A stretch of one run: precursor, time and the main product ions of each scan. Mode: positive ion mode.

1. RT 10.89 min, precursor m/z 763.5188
101.0695 1000
760.5747 169
102.0737 106
701.5103 89
702.5209 81
761.5863 77
226.9499 56
761.4735 56

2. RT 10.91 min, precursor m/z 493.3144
493.3133 1000
490.3747 398
491.3754 176
184.8877 106
158.9650 102
155.0701 63
491.4464 61
218.9184 51

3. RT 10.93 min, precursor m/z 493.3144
493.3139 1000
490.3751 157
491.3714 131
226.9519 63
90.9767 61
184.8889 56
187.0331 50

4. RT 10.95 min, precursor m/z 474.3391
474.3393 1000
208.0414 173
209.0473 94
471.3301 18
90.9742 17
135.0009 13
210.0389 12
472.3321 10

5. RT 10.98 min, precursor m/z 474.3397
474.3400 1000
208.0419 156
209.0462 50
90.9753 18

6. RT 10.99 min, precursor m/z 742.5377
742.5349 1000
460.2820 151
461.2864 60
216.9209 23
226.9499 22
158.9638 21
462.2797 16

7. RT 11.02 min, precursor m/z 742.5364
742.5361 1000
460.2784 228
461.2831 68
701.5120 63
615.4982 41
702.5089 37

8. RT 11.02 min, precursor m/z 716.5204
716.5207 1000
460.2793 300
713.4451 189
714.4508 85
461.2783 74
462.2841 18
713.3665 18
216.9234 16

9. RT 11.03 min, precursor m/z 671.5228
669.4166 1000
671.5257 673
416.3149 610
341.2826 333
323.2730 188
417.3163 119
342.2859 72
158.0797 67
669.3273 56
542.4222 50
187.1499 48
177.1244 46
212.1291 44
324.2818 43

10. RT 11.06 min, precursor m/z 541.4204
287.1938 1000
541.4194 836
288.2008 199
538.3460 142
299.1953 118
539.3462 48

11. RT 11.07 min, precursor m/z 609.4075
541.4183 1000
287.1957 476
542.4252 330
288.1979 131
543.4289 70

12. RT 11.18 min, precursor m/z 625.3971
622.0302 1000
625.3918 354
623.0311 233
540.0047 105
477.9893 68
558.0151 41

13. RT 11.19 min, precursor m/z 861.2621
861.2657 1000
158.9643 36
226.9496 33
352.9008 32

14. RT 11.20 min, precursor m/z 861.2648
861.2641 1000
226.9517 66
362.9252 29
140.0661 24

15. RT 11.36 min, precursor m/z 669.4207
669.4185 1000
327.2266 149
609.4758 114
226.9487 99
610.4880 90
603.4962 57
158.9604 47
90.9761 46
328.2330 46
667.6168 46
666.6279 41

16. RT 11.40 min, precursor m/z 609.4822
327.2270 1000
609.4841 377
328.2290 306

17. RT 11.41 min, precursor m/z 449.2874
449.2888 1000
187.0366 93
447.2892 58

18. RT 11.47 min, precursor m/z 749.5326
703.5262 1000
704.5318 541
419.2547 146
705.5312 120
420.2549 48

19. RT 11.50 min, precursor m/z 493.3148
493.3128 1000
90.9775 48

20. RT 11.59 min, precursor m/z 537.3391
537.3381 1000
282.2778 544
281.2932 95
200.9504 49
499.2727 35

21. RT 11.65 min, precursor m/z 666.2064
666.2112 1000
226.9516 551
90.9774 190
663.4426 128

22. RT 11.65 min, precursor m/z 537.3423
537.3385 1000
282.2779 223
283.2823 66
299.3049 61
281.2925 46
535.3350 36
256.2618 30

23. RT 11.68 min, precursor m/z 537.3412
537.3406 1000
282.2787 458
299.3046 103
256.2636 56
281.2955 50

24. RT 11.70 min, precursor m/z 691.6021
691.6027 1000
321.2398 434
322.2423 61
226.9469 42

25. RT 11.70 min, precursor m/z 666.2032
666.2033 1000
226.9508 290
158.9623 223

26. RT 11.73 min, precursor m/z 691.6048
691.6016 1000
321.2398 388
322.2425 104
625.3871 60
688.4560 41
226.9537 39

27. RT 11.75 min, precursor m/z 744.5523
744.5513 1000
460.2773 274
461.2829 91
216.9208 18
579.0165 18

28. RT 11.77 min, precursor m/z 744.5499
744.5525 1000
460.2816 255
461.2801 79

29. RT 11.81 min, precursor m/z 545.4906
545.4909 1000
545.4088 64
544.3198 49

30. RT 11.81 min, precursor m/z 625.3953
622.0293 1000
625.3936 454
623.0302 241
540.0076 80
477.9924 46

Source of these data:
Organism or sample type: Homo sapiens
Mass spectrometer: maXis
Preparation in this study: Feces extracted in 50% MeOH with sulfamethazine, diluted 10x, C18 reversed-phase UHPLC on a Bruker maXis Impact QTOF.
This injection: treatment: no buffer; material: feces; extract: 50% methanol; clinical group: HIV infection with opioid and methamphetamine addiction; method: C18 RP-UHPLC, Bruker maXis Impact
Project: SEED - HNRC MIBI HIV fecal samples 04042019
